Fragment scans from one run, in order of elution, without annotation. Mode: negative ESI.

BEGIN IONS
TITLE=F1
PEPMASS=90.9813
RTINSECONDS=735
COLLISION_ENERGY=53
54.0956 77
54.2701 76
59.1027 80
60.0790 86
66.0934 77
67.2286 81
68.3309 79
70.9127 78
72.7801 100
86.5322 99
END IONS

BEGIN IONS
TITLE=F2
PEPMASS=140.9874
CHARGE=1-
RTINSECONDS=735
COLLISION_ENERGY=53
53.9640 93
56.4918 87
63.8196 96
80.1919 86
138.6790 100
END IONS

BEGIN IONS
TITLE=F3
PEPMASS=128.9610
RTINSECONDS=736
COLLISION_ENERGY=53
61.6813 34
84.9438 100
94.8953 33
END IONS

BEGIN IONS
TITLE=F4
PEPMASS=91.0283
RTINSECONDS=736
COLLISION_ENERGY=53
50.1633 63
57.5536 62
60.5543 59
63.6225 72
66.8345 60
77.4642 72
77.7801 68
79.4807 69
83.1900 72
91.0297 100
END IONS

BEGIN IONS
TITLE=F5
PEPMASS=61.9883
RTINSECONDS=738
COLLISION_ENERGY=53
61.9883 100
END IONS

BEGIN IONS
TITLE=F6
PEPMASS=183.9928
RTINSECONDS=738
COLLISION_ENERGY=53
56.8954 7
68.9959 100
69.9992 42
112.9874 11
113.9905 26
END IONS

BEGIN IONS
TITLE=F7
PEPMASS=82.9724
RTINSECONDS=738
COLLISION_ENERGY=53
51.3066 88
52.9411 93
53.2283 86
55.5001 76
57.3189 100
63.1452 88
END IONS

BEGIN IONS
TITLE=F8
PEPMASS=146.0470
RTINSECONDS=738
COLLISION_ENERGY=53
91.9922 54
102.0572 100
102.9185 37
117.0121 33
127.1685 36
133.1691 37
END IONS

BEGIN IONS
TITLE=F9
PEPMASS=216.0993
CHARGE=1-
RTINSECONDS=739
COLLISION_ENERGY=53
56.0624 29
79.0125 42
88.0412 100
170.0678 39
216.1006 61
END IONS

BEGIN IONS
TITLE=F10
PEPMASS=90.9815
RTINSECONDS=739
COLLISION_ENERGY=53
55.3869 80
56.1589 74
56.5120 69
57.3443 75
58.4788 96
78.0424 100
END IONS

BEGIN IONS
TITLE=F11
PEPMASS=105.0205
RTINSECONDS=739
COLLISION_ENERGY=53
58.2274 21
59.0138 100
59.2099 17
64.0384 17
68.1165 20
68.3607 18
71.3542 20
79.2438 20
88.8449 21
92.2634 20
105.0206 40
END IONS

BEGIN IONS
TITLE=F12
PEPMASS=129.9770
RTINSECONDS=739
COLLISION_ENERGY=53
52.8177 8
61.9883 100
66.5930 11
68.1692 9
75.1909 9
88.0414 11
97.8143 8
108.8337 10
116.6285 10
120.4743 10
125.7599 9
END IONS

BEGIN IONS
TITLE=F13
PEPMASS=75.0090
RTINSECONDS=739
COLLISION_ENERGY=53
67.8071 13
75.0089 100
END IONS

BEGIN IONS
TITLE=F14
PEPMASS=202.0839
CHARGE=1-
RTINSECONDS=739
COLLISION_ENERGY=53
88.0413 92
91.9889 100
91.9940 68
160.9392 55
END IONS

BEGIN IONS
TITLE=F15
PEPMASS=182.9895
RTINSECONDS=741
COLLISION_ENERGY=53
68.9958 100
112.9869 23
END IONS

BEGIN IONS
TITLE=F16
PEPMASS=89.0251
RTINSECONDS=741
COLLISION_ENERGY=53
71.0141 4
75.0785 2
87.0092 2
89.0251 100
END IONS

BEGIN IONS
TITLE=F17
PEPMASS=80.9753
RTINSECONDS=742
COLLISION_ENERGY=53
50.8386 86
51.5966 78
55.4983 83
65.3334 77
69.1627 90
69.2755 91
76.2075 100
END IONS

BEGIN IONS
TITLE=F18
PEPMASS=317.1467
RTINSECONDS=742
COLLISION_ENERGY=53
57.0891 48
88.0413 100
101.0734 57
155.0843 45
211.7914 50
283.3046 48
END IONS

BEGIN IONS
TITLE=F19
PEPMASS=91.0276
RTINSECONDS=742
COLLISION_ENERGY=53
51.3086 81
56.7161 88
59.5941 85
62.3212 100
71.3761 90
END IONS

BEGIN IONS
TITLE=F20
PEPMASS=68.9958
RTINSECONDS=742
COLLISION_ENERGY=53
51.8042 100
END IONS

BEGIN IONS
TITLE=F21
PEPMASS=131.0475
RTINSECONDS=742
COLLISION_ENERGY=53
50.0039 83
63.9451 77
75.0724 79
114.0210 100
END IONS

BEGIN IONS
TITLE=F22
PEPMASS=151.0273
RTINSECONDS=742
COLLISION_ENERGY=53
91.9922 97
144.0931 85
151.0270 100
END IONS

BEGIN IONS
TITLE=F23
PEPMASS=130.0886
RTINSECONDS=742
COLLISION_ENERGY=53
61.9884 100
88.0413 20
89.9601 10
130.0892 19
END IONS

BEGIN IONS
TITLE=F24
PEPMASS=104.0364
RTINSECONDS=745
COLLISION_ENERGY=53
64.9274 4
72.0093 42
74.0250 100
91.9896 7
104.0366 49
END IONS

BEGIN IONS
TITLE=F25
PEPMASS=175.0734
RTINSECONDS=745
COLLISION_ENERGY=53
65.9600 18
88.0413 100
91.9921 30
145.0641 21
END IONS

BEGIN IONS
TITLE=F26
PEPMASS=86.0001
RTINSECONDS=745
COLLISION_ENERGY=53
60.4384 22
68.7523 22
75.6911 27
86.0003 100
END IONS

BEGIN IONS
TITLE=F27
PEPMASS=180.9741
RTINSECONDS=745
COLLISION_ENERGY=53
52.7304 34
70.7835 44
73.1443 37
80.7535 39
91.9923 100
110.2030 47
122.5528 44
END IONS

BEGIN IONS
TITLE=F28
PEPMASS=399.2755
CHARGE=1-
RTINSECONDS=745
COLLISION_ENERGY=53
61.5843 70
69.2522 92
73.1754 76
89.3825 83
89.4516 79
94.0923 84
126.2362 96
139.5676 92
180.3472 94
282.1079 100
339.9331 86
END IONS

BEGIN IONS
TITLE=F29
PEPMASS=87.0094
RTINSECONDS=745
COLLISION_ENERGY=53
51.1532 90
55.2573 89
61.6224 86
74.9215 96
80.7135 100
END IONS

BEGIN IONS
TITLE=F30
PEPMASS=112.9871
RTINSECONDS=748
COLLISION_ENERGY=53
68.9958 100
112.9871 3
END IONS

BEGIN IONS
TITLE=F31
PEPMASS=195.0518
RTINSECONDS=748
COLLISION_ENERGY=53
59.0138 64
75.0091 100
146.9953 26
156.9736 30
195.0515 77
END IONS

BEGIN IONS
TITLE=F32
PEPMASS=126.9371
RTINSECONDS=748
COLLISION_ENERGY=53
50.5667 20
53.4112 23
63.9620 25
82.9466 100
84.5813 30
87.4092 22
109.5029 26
END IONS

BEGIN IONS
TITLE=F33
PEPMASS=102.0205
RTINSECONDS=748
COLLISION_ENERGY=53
61.8432 81
71.0494 96
71.7847 100
74.1845 85
76.2084 99
91.9891 100
98.2876 90
END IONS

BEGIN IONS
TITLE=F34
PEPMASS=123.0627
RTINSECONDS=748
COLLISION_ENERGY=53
68.6454 66
78.4278 78
91.9918 100
END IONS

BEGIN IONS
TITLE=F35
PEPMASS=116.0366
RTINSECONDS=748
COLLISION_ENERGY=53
51.6362 77
90.1926 100
END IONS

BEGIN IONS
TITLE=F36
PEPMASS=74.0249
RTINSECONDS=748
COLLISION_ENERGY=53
74.0251 100
END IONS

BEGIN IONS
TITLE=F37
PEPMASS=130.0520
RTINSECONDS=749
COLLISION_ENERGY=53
61.9884 100
88.0411 28
92.9706 16
END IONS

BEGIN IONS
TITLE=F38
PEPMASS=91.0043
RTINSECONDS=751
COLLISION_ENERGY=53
50.2448 91
55.0990 97
70.5750 100
71.7079 93
END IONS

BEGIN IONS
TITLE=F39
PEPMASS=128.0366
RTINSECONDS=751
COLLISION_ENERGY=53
50.0628 4
50.2066 5
51.1742 5
67.4283 5
91.9925 10
123.6864 6
128.0368 100
END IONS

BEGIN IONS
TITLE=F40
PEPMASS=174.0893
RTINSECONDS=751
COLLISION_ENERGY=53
54.0354 3
57.0076 3
57.0333 2
61.9884 3
62.9731 3
91.9923 6
131.0840 100
END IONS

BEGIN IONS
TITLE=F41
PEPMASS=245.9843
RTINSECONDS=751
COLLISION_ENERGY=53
61.9884 100
74.9318 6
101.8528 7
219.9241 7
END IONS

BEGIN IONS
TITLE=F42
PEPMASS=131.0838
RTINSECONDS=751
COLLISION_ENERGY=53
51.1705 84
54.8387 82
57.5174 82
60.0835 78
61.4166 100
83.2570 99
85.8195 81
END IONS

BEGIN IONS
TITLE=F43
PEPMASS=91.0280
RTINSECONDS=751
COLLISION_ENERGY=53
60.1014 81
67.2227 99
74.9657 83
79.2922 100
END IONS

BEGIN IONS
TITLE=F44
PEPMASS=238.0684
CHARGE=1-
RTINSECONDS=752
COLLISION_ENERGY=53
56.0377 10
61.9883 100
74.9449 11
91.9897 26
113.0856 12
234.7521 12
END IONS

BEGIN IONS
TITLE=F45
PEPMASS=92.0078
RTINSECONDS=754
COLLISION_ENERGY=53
83.0057 100
END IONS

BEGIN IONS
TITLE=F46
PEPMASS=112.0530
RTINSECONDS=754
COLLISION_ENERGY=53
52.3137 2
54.8627 1
112.0531 100
END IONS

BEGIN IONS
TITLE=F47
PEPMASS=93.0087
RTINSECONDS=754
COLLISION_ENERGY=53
64.0015 66
65.0146 100
70.1020 72
93.0101 76
END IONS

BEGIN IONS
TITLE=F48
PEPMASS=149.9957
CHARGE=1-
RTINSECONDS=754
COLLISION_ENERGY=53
51.3176 56
55.4962 47
61.8312 48
65.3995 49
66.4845 54
69.5684 61
77.0452 65
78.2706 61
91.9930 81
103.3853 58
149.9956 100
END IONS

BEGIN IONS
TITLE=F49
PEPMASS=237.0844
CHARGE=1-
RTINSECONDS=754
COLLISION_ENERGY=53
61.9884 100
89.3633 2
91.9911 6
98.6458 2
100.1660 2
190.8454 3
END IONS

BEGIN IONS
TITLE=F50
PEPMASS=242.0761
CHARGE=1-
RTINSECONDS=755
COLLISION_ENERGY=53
91.9899 21
102.0719 13
116.0785 15
131.0836 100
199.0336 13
231.8005 15
END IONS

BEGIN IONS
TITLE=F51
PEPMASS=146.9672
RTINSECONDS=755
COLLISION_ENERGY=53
59.1688 5
61.9883 100
91.9918 11
106.1428 7
116.6071 8
119.4669 8
122.6622 7
124.2654 7
END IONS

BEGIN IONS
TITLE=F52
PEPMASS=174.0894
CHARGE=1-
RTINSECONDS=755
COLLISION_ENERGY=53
74.0251 53
87.0573 33
88.0412 34
91.9914 79
120.8884 28
131.0471 45
132.0874 100
165.0184 23
END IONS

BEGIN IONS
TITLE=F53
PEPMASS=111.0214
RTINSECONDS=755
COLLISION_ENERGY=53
55.3254 24
56.1509 24
67.8479 22
78.9595 100
92.6029 25
111.0217 43
END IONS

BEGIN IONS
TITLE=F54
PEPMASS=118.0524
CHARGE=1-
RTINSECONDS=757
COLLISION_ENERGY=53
50.9376 9
72.0092 46
74.0250 100
118.0527 31
END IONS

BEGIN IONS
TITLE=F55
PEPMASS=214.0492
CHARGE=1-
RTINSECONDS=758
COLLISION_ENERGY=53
78.9594 100
140.0133 6
214.0495 6
END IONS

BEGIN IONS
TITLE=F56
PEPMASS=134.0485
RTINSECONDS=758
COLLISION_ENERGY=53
51.9259 17
72.0175 31
92.0262 32
116.0086 21
134.0485 100
END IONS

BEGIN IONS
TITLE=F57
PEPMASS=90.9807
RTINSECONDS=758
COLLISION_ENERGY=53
53.1304 100
57.7222 75
59.6912 80
68.9215 100
86.7088 88
END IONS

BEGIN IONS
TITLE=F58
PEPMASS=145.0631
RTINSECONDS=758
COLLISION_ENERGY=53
59.9994 66
87.0535 83
91.9921 100
111.9951 75
137.1470 68
END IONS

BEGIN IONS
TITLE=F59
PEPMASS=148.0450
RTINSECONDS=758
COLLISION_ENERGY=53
50.0698 56
59.9498 53
67.0043 57
91.9894 100
91.9949 66
141.0161 61
END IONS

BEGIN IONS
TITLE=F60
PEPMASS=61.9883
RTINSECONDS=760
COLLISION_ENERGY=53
61.9883 100
END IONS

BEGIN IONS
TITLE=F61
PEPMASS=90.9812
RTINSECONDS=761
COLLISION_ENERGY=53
58.3130 76
64.5240 81
84.7497 100
END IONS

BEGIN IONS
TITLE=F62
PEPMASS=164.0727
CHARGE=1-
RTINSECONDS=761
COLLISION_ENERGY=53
53.0100 100
68.9007 87
80.8000 100
93.2693 87
99.0675 82
108.5803 92
114.3250 100
END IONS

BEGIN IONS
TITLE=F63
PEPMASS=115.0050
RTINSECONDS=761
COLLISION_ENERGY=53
52.5174 24
57.7550 32
59.7346 30
61.7924 29
68.7227 38
74.1219 35
91.9893 100
91.9945 51
END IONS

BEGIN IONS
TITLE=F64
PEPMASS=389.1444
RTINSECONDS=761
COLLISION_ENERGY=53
78.9595 100
204.8502 8
296.1695 12
344.7224 9
END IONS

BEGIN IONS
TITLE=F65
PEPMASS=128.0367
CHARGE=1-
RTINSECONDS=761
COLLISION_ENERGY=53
51.8951 57
55.5197 70
72.4971 68
84.9439 86
91.9905 100
93.4327 73
97.2760 86
105.5465 85
END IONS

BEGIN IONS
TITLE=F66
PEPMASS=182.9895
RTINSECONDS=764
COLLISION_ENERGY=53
68.9959 100
112.9872 23
END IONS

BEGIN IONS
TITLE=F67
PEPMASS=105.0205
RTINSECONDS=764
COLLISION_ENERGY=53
59.0138 93
71.8802 46
87.9070 43
91.9888 99
91.9943 100
99.8537 46
END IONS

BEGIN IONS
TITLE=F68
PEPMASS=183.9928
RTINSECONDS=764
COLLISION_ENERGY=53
53.9773 16
68.9958 100
69.9992 69
91.9890 21
91.9937 30
113.9910 21
END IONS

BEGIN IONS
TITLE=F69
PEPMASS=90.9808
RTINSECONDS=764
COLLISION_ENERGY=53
51.2846 89
56.7553 90
60.9717 100
68.8680 92
END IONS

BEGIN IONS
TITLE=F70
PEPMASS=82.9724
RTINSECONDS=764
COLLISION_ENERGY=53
56.0914 72
66.0508 100
67.5209 70
73.5202 77
75.2071 74
75.3228 85
END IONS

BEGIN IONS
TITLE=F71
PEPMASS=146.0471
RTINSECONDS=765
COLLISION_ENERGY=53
50.5406 66
53.0881 67
89.9021 98
91.9898 82
128.4057 100
137.7384 88
141.2948 82
END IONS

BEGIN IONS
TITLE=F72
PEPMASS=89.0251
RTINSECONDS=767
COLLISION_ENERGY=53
71.0141 3
83.2165 2
89.0252 100
END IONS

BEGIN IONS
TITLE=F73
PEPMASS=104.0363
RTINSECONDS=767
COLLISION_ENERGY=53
70.0721 13
72.0093 85
74.0250 100
104.0364 64
END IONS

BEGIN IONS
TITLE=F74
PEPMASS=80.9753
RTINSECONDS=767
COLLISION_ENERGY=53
56.7503 100
74.0893 75
75.3591 85
75.8464 95
END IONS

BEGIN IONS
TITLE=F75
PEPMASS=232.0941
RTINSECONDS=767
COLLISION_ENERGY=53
51.0211 10
52.0186 11
64.0704 11
99.9269 100
113.0375 13
115.9220 15
187.9446 15
END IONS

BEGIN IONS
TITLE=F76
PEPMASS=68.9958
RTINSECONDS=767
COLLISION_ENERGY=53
50.3692 100
END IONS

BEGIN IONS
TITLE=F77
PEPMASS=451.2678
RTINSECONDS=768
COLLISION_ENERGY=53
68.9838 4
78.9594 100
91.9886 5
91.9935 6
93.0464 4
110.0737 8
129.1048 5
140.0131 13
154.8792 4
214.0500 7
451.2677 5
END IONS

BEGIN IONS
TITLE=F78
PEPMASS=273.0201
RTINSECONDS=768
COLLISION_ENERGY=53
68.9960 65
91.9900 100
101.9418 28
162.9761 24
END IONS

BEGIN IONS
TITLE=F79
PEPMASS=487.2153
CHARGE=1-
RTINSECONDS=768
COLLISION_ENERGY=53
88.0412 51
91.9882 85
91.9946 100
108.0794 41
142.9787 46
382.8803 42
487.2159 61
END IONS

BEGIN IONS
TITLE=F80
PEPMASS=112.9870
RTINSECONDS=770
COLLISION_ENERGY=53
68.9958 100
112.9867 3
END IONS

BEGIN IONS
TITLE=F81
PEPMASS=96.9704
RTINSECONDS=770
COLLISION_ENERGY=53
78.9594 100
91.9919 2
96.9706 7
END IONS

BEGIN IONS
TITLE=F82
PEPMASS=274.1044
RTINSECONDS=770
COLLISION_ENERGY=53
52.9429 77
78.8811 66
91.9922 89
142.1298 76
161.0711 82
173.0916 82
265.1291 100
END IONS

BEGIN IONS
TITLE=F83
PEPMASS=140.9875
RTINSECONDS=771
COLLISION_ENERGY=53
68.9138 34
81.9865 40
91.9879 100
91.9938 95
130.1501 41
END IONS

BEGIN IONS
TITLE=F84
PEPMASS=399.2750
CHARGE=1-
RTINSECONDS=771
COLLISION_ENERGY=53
57.1399 35
62.1944 34
77.6079 38
91.9872 38
91.9923 100
118.2233 39
118.4139 40
136.6967 43
165.4781 51
189.5822 50
263.6953 42
END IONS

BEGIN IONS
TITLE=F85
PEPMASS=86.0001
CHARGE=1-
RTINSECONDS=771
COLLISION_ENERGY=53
50.9343 23
51.0405 17
54.0451 20
58.0310 16
59.0068 16
61.9558 20
63.0897 20
63.9523 20
64.8824 21
65.9286 21
69.8790 18
72.0569 17
74.9350 17
86.0002 100
END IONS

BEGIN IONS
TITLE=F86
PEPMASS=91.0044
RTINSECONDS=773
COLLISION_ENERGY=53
51.8601 78
55.2510 76
79.3077 100
82.2663 100
85.2230 91
89.4629 97
END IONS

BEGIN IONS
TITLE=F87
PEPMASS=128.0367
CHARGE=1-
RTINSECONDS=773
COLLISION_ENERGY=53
69.3128 5
84.2080 6
86.6896 5
91.9895 13
97.3695 6
103.5188 6
110.4239 6
128.0369 100
END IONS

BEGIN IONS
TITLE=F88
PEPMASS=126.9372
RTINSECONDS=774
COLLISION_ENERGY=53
78.4004 24
82.9466 100
88.9199 26
91.9914 59
END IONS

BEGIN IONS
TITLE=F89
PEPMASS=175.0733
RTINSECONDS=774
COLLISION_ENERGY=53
78.9595 100
87.0092 62
90.9382 49
97.9410 42
161.8533 43
162.0078 48
END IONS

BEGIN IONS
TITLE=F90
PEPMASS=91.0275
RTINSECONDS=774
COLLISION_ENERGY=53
51.5529 83
54.5186 79
58.0957 87
75.2976 95
80.3408 100
END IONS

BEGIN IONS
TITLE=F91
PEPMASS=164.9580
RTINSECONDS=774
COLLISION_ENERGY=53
62.3166 7
78.9594 100
96.9706 21
102.5143 8
103.4484 9
116.8299 8
119.3660 9
END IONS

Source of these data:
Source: Mus musculus
Acquired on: Thermo Q Exactive Orbitrap
Preparation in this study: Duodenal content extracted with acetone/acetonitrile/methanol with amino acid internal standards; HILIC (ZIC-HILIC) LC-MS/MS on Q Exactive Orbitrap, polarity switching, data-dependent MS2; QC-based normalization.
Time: 4 h after injection
Treatment: vehicle (saline)
Material: duodenum intestinal content
Sample: treatment group: Vehicle; sample source: Intestinal content
Study: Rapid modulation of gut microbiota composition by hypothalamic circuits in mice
